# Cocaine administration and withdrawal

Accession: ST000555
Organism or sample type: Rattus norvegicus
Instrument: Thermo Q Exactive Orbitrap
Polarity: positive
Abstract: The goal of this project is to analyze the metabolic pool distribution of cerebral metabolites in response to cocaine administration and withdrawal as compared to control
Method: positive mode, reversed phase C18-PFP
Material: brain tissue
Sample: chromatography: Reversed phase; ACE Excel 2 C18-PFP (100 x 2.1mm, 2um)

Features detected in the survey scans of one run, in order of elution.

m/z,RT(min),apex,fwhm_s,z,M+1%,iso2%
288.4,5.35,6.4e4,5,-,-,-
488.2,5.35,6.4e4,2,-,-,-
400.2,5.35,6.1e4,3,-,-,-
405.5,5.35,6.0e4,2,-,-,-
356.2,5.35,5.8e4,2,-,-,-
576.4,5.35,4.6e4,3,-,-,-
511.2,5.35,3.9e4,2,-,-,-
489.3,5.35,3.5e4,6,-,-,-
542.4,5.36,1.2e5,2,1,37,-
500.2,5.36,7.3e4,2,-,-,-
236.5,5.37,1.2e5,2,-,-,-
244.2,5.37,1.2e5,2,-,-,-
493.3,5.37,9.0e4,4,-,-,-
548.2,5.37,8.9e4,2,1,51,-
523.3,5.37,8.8e4,4,-,-,-
497.3,5.37,8.7e4,2,1,44,-
534.2,5.37,7.9e4,2,-,-,-
501.4,5.37,7.7e4,2,-,-,-
535.3,5.37,7.6e4,2,-,-,-
245.2,5.37,6.0e4,2,-,-,-
228.3,5.37,5.6e4,2,-,-,-
237.2,5.37,4.0e4,8,-,-,-
517.4,5.37,3.9e4,7,-,-,-
580.1,5.37,3.8e4,6,-,-,-
471.4,5.37,3.7e4,3,-,-,-
864.5,5.37,3.6e4,3,1,66,-
533.4,5.37,1.3e5,2,-,-,-
522.2,5.37,1.1e5,2,-,-,-
674.4,5.37,3.3e4,7,-,-,-
614.2,5.38,6.4e4,6,-,-,-
518.4,5.38,4.4e4,3,-,-,-
541.3,5.38,3.9e4,6,-,-,-
578.6,5.38,3.3e4,3,-,-,-
536.3,5.38,6.9e4,2,1,54,-
476.2,5.38,4.8e4,2,-,-,-
368.2,5.40,1.1e5,2,1,28,-
527.3,5.40,3.4e4,3,-,-,-
274.4,5.41,4.2e4,6,-,-,-
318.1,5.41,1.3e5,4,1,32,-
101.2,5.41,1.1e5,18,-,-,-
516.4,5.41,8.3e4,2,-,-,-
186.1,5.41,7.9e4,5,-,-,-
283.1,5.41,7.0e4,8,-,-,-
474.4,5.41,6.9e4,2,-,-,-
316.1,5.41,6.8e4,4,-,-,-
719.5,5.41,4.9e4,3,-,-,-
542.5,5.41,4.9e4,3,-,-,-
568.7,5.41,4.7e4,2,-,-,-
302.1,5.41,4.4e4,5,-,-,-
684.4,5.41,4.2e4,3,-,-,-
642.4,5.41,4.0e4,4,-,-,-
379.3,5.41,3.9e4,5,-,-,-
603.5,5.41,3.7e4,5,-,-,-
597.3,5.41,3.6e4,7,-,-,-
613.4,5.41,3.4e4,3,-,-,-
600.6,5.41,3.4e4,3,-,-,-
363.1,5.41,3.3e4,3,-,-,-
714.2,5.42,8.5e4,2,1,55,-
640.4,5.42,7.4e4,2,1,58,-
480.3,5.42,3.2e4,5,-,-,-
678.4,5.43,5.8e4,2,-,-,-
679.5,5.43,5.3e4,4,-,-,-
722.5,5.43,4.6e4,3,1,59,-
544.4,5.43,1.1e5,2,-,-,-
590.4,5.43,7.8e4,3,1,57,-
634.3,5.43,7.7e4,3,1,62,-
463.1,5.43,5.1e4,5,-,-,-
550.4,5.43,3.3e4,8,-,-,-
502.3,5.44,1.5e5,2,1,37,-
546.4,5.44,8.7e4,3,1,48,-
414.1,5.44,7.2e4,2,-,-,-
463.4,5.44,5.5e4,3,-,-,-
551.3,5.44,5.3e4,4,-,-,-
419.5,5.44,5.0e4,3,-,-,-
415.2,5.44,3.5e4,2,-,-,-
326.3,5.44,3.2e4,3,-,-,-
458.3,5.45,1.0e5,2,1,38,22
542.3,5.45,7.2e4,4,-,-,-
663.3,5.45,5.2e4,8,-,-,-
639.4,5.45,5.2e4,3,-,-,-
278.3,5.45,3.5e4,2,-,-,-
519.6,5.45,3.4e4,2,-,-,-
415.5,5.45,3.3e4,8,-,-,-
500.4,5.45,1.2e5,2,-,-,-
288.1,5.45,7.4e4,2,-,-,-
516.0,5.45,3.3e4,4,-,-,-
282.3,5.46,6.8e4,4,-,-,-
280.2,5.46,5.5e4,3,-,-,-
570.3,5.46,4.9e4,5,-,-,-
620.3,5.46,4.7e4,3,-,-,-
613.8,5.46,4.3e4,4,-,-,-
272.4,5.47,1.5e5,2,1,24,-
566.2,5.47,7.8e4,4,1,36,-
264.4,5.47,6.9e4,2,-,-,-
607.2,5.47,6.2e4,4,-,-,-
569.3,5.47,5.4e4,3,-,-,-
284.3,5.47,4.7e4,2,-,-,-
563.4,5.47,4.1e4,2,-,-,-
621.9,5.47,3.9e4,6,-,-,-
595.1,5.47,3.5e4,2,-,-,-
511.9,5.47,3.3e4,2,-,-,-
281.2,5.47,9.5e4,2,-,-,-
256.5,5.47,5.9e4,2,-,-,-
469.4,5.47,4.6e4,3,-,-,-
621.1,5.47,4.3e4,4,-,-,-
514.6,5.47,3.2e4,3,-,-,-
726.9,5.48,4.7e4,5,-,-,-
353.3,5.48,4.5e4,2,-,-,-
294.2,5.49,3.4e4,2,-,-,-
328.1,5.49,3.4e4,5,-,-,-
268.8,5.50,4.4e4,8,-,-,-
433.3,5.50,3.5e4,5,-,-,-
443.4,5.50,3.3e4,6,-,-,-
680.9,5.50,3.2e4,4,-,-,-
288.4,5.51,5.8e4,4,-,-,-
333.2,5.51,5.1e4,4,1,33,-
332.1,5.52,1.3e5,4,-,-,-
329.2,5.52,6.6e4,2,-,-,-
664.4,5.52,6.6e4,2,-,-,-
96.1,5.52,4.1e4,4,-,-,-
512.4,5.52,3.5e4,9,-,-,-
426.5,5.52,3.5e4,4,-,-,-
518.4,5.52,7.3e4,2,1,49,-
420.2,5.52,6.8e4,2,-,-,-
425.4,5.52,6.2e4,2,-,-,-
114.2,5.52,5.3e4,4,-,-,-
476.3,5.52,4.5e4,3,-,-,-
421.2,5.52,4.5e4,4,-,-,-
424.3,5.52,4.0e4,3,-,-,-
613.0,5.52,3.4e4,3,-,-,-
454.2,5.53,8.4e4,2,-,-,-
315.0,5.53,5.7e4,4,-,-,-
292.2,5.53,4.5e4,3,-,-,-
297.3,5.53,4.0e4,2,-,-,-
380.3,5.53,3.9e4,4,-,-,-
336.2,5.53,3.9e4,2,-,-,-
315.2,5.54,6.4e4,4,-,-,-
330.2,5.54,5.8e4,5,-,-,-
379.4,5.54,8.0e4,2,-,-,-
680.3,5.54,5.9e4,2,1,48,-
200.5,5.54,4.0e4,3,-,-,-
552.3,5.54,3.2e4,4,-,-,-
524.5,5.55,8.0e4,2,-,-,-
760.4,5.55,7.8e4,3,1,41,-
677.4,5.55,5.0e4,2,-,-,-
288.9,5.55,4.7e4,4,-,-,-
308.2,5.55,4.4e4,4,-,-,-
650.1,5.55,4.1e4,3,-,-,-
309.2,5.55,3.8e4,6,-,-,-
694.3,5.55,3.3e4,5,-,-,-
576.6,5.56,1.5e5,3,-,-,-
636.2,5.56,1.2e5,2,1,43,-
325.3,5.56,1.1e5,2,1,19,-
959.2,5.56,9.3e4,1,1,73,-
300.4,5.56,7.1e4,2,-,-,-
303.3,5.56,7.0e4,3,-,-,-
638.2,5.56,7.0e4,2,-,-,-
308.5,5.56,6.6e4,2,-,-,-
641.3,5.56,5.7e4,3,-,-,-
679.2,5.56,4.5e4,2,-,-,-
317.1,5.56,4.5e4,3,-,-,-
160.4,5.56,4.4e4,8,-,-,-
356.3,5.56,3.8e4,4,-,-,-
270.4,5.56,3.3e4,4,-,-,-
355.2,5.56,8.6e4,3,-,-,-
422.1,5.58,1.4e5,2,1,38,-
718.3,5.58,1.2e5,4,1,41,-
427.3,5.58,8.3e4,2,1,36,-
333.2,5.58,5.7e4,2,1,37,-
474.7,5.58,4.8e4,3,1,46,-
335.2,5.58,4.1e4,3,-,-,-
662.4,5.58,3.8e4,4,-,-,-
622.3,5.58,3.3e4,11,-,-,-
301.3,5.58,7.0e4,2,-,-,-
341.3,5.58,4.9e4,2,-,-,-
387.9,5.58,3.4e4,3,-,-,-
662.2,5.58,3.3e4,5,-,-,-
271.3,5.59,3.2e4,3,-,-,-
456.2,5.61,1.3e5,2,1,38,-
461.4,5.61,6.9e4,2,-,-,-
455.4,5.61,4.7e4,5,-,-,-
256.8,5.61,1.2e5,2,-,-,-
283.2,5.61,4.6e4,5,-,-,-
398.1,5.62,9.8e4,2,-,-,-
403.4,5.62,4.5e4,3,-,-,-
268.4,5.62,3.9e4,3,-,-,-
346.2,5.63,1.1e5,3,-,-,-
567.3,5.63,5.9e4,2,1,45,-
256.3,5.63,5.1e4,4,-,-,-
717.5,5.63,4.7e4,4,-,-,-
881.8,5.63,4.5e4,4,-,-,-
883.3,5.63,3.4e4,4,-,-,-
351.3,5.63,8.8e4,3,-,-,-
343.1,5.63,7.6e4,2,-,-,-
553.1,5.63,6.7e4,2,-,-,-
563.4,5.63,6.2e4,3,-,-,-
562.4,5.63,6.0e4,2,-,-,-
565.2,5.63,5.3e4,2,-,-,-
352.3,5.63,5.0e4,3,-,-,-
464.7,5.63,5.0e4,5,-,-,-
